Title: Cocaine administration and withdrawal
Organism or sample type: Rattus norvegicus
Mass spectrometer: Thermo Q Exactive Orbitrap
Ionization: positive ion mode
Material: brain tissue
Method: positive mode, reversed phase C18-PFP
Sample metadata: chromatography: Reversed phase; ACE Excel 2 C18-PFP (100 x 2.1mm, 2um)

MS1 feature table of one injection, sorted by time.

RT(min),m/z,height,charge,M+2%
1.90,553.0,4.5e4,1,-
1.90,160.2,4.1e4,-,-
1.90,490.1,4.0e4,1,-
1.90,436.1,3.4e4,-,-
1.90,436.6,3.0e4,-,-
1.90,364.7,2.7e4,-,-
1.90,628.9,2.6e4,-,-
1.91,478.6,3.8e4,-,-
1.91,606.9,2.9e4,1,-
1.91,398.2,2.9e4,-,-
1.91,418.1,7.6e4,1,-
1.91,455.6,7.5e4,-,-
1.91,428.6,5.9e4,1,-
1.92,551.1,9.2e4,1,-
1.92,257.1,7.3e4,-,-
1.92,384.8,5.0e4,-,-
1.93,352.1,5.9e4,1,21
1.93,95.3,5.1e4,-,-
1.94,536.2,6.5e4,-,-
1.94,210.0,5.9e4,-,-
1.94,402.6,4.1e4,-,-
1.94,343.2,5.9e4,-,-
1.94,382.2,5.0e4,1,-
1.94,216.2,3.2e4,-,-
1.94,513.9,3.1e4,-,-
1.95,212.1,9.2e4,-,-
1.95,226.2,3.9e4,-,-
1.95,219.2,3.5e4,-,-
1.95,351.5,3.0e4,-,-
1.96,155.2,3.4e4,-,-
1.96,298.2,3.4e4,-,-
1.96,246.1,2.9e4,-,-
1.96,165.0,4.5e4,-,-
1.96,234.1,3.5e4,-,-
1.96,176.1,2.9e4,-,-
1.96,158.2,2.7e4,-,-
1.97,434.5,5.3e4,1,-
1.97,149.1,3.0e4,-,-
1.97,348.2,2.5e4,-,-
1.98,249.2,1.0e5,-,-
1.98,209.2,3.9e4,-,-
1.98,260.1,3.3e4,-,-
1.98,403.7,2.5e4,-,-
1.99,593.9,7.8e4,-,-
2.00,451.6,9.7e4,-,-
2.00,601.5,6.3e4,-,-
2.00,281.1,5.5e4,-,-
2.00,242.1,5.0e4,1,-
2.00,437.5,3.4e4,-,-
2.01,492.1,5.6e4,1,-
2.01,281.0,5.1e4,-,-
2.01,437.9,4.6e4,-,-
2.01,350.9,2.6e4,-,-
2.01,238.2,2.4e4,-,-
2.01,519.9,7.6e4,1,-
2.01,184.2,4.3e4,-,-
2.01,382.1,3.4e4,-,-
2.01,373.1,3.2e4,-,-
2.01,537.0,2.5e4,-,-
2.02,473.3,7.6e4,1,-
2.02,740.7,6.8e4,1,-
2.02,576.9,6.7e4,-,-
2.02,732.0,4.6e4,-,-
2.02,876.8,4.0e4,-,-
2.02,134.3,2.6e4,-,-
2.03,767.9,7.8e4,1,13
2.03,380.2,6.8e4,1,-
2.03,447.1,2.9e4,1,-
2.03,738.8,2.5e4,-,-
2.03,475.0,2.4e4,-,-
2.03,455.8,2.4e4,-,-
2.04,257.1,7.2e4,-,-
2.04,386.1,6.9e4,1,-
2.04,698.8,6.0e4,1,-
2.04,546.1,4.5e4,1,21
2.04,95.4,7.3e4,-,-
2.04,201.0,5.3e4,-,-
2.04,428.0,3.7e4,1,30
2.04,232.1,3.7e4,-,-
2.04,264.0,3.1e4,-,-
2.04,233.3,2.5e4,-,-
2.04,629.1,2.5e4,-,-
2.05,420.0,1.1e5,-,-
2.05,351.4,3.2e4,-,-
2.05,231.1,2.5e4,-,-
2.06,212.1,1.0e5,-,-
2.06,229.0,7.1e4,-,-
2.06,210.0,6.1e4,-,-
2.06,293.4,2.9e4,-,-
2.06,598.2,2.7e4,1,-
2.06,230.0,2.4e4,-,-
2.07,551.0,5.1e4,1,-
2.07,261.1,3.6e4,-,-
2.07,429.0,3.3e4,1,-
2.07,457.8,3.1e4,-,-
2.07,329.5,3.2e4,-,-
2.07,657.5,3.2e4,-,-
2.07,692.5,2.4e4,-,-
2.09,238.1,3.5e4,-,-
2.10,368.1,5.5e4,-,-
2.10,237.2,3.0e4,-,-
2.10,101.2,2.5e4,-,-
2.10,509.8,3.6e4,-,-
2.10,937.1,2.5e4,-,-
2.11,357.2,5.3e4,-,-
2.11,553.2,3.1e4,1,-
2.11,255.1,2.5e4,-,-
2.12,374.8,7.7e4,-,-
2.12,295.1,3.5e4,-,-
2.12,423.4,2.7e4,-,-
2.13,258.9,4.9e4,-,-
2.13,204.2,3.0e4,-,-
2.13,393.2,2.7e4,-,-
2.14,187.1,5.3e4,-,-
2.14,228.3,3.9e4,-,-
2.14,268.1,3.4e4,-,-
2.14,113.2,2.5e4,-,-
2.14,263.9,2.4e4,-,-
2.14,218.1,3.0e4,-,-
2.14,280.0,2.8e4,-,-
2.14,288.1,2.6e4,-,-
2.15,253.2,5.3e4,1,-
2.15,445.5,2.5e4,-,-
2.16,128.2,3.1e4,-,-
2.16,340.2,3.7e4,-,-
2.17,192.2,5.3e4,-,-
2.17,436.0,4.9e4,-,-
2.17,301.3,4.5e4,-,-
2.17,193.2,3.2e4,-,-
2.17,344.0,3.0e4,-,-
2.17,437.0,2.5e4,-,-
2.18,300.4,6.2e4,-,-
2.18,404.1,5.9e4,-,-
2.18,402.7,3.5e4,-,-
2.18,83.0,3.2e4,-,-
2.18,322.9,2.6e4,-,-
2.18,771.6,2.5e4,-,-
2.18,354.2,2.4e4,-,-
2.18,338.8,3.3e4,-,-
2.18,671.3,2.4e4,1,-
2.19,397.9,7.2e4,-,-
2.19,82.5,2.8e4,-,-
2.19,318.1,2.7e4,-,-
2.19,824.2,2.4e4,-,-
2.19,403.0,2.4e4,-,-
2.20,431.0,9.6e4,1,-
2.20,372.4,5.1e4,-,-
2.20,869.9,4.0e4,-,-
2.20,427.1,3.3e4,1,-
2.20,349.1,3.2e4,-,-
2.20,714.0,3.0e4,1,-
2.20,321.0,2.4e4,-,-
2.20,919.0,2.4e4,-,-
2.20,223.2,9.1e4,-,-
2.20,372.9,4.7e4,-,-
2.20,707.0,3.8e4,1,-
2.20,264.3,2.5e4,-,-
2.20,265.0,2.4e4,-,-
2.20,313.1,2.4e4,-,-
2.21,117.1,7.3e4,-,-
2.21,281.2,7.2e4,1,-
2.21,134.2,4.1e4,-,-
2.21,350.0,3.8e4,-,-
2.21,335.8,3.4e4,-,-
2.21,99.1,3.1e4,-,-
2.21,265.9,2.5e4,-,-
2.21,239.1,5.6e4,-,-
2.21,350.8,5.2e4,-,-
2.21,298.1,2.6e4,-,-
2.22,147.1,7.6e4,-,-
2.22,164.1,7.4e4,-,-
2.22,261.2,5.9e4,-,-
2.22,203.1,3.4e4,-,-
2.23,615.0,2.7e4,-,-
2.23,457.1,2.6e4,-,-
2.25,295.1,4.7e4,-,-
2.25,442.1,2.7e4,-,-
2.26,696.6,7.9e4,-,-
2.26,494.9,2.8e4,-,-
2.26,301.3,8.6e4,1,-
2.28,229.2,5.3e4,-,-
2.28,246.1,2.7e4,-,-
2.28,481.9,5.4e4,1,-
2.28,139.2,4.9e4,-,-
2.28,324.1,3.4e4,1,29
2.28,448.2,2.5e4,1,-
2.29,764.5,4.3e4,-,-
2.29,500.1,2.6e4,-,-
2.30,253.3,4.0e4,-,-
2.30,296.2,3.8e4,-,-
2.30,292.3,3.6e4,-,-
2.30,208.1,3.0e4,-,-
2.30,300.4,7.9e4,-,-
2.30,389.2,2.7e4,-,-
2.32,222.1,4.7e4,-,-
2.32,507.9,4.6e4,-,-
2.32,221.2,3.7e4,-,-
2.32,282.2,3.1e4,-,-
2.32,243.1,2.4e4,-,-
2.32,306.2,6.1e4,1,-
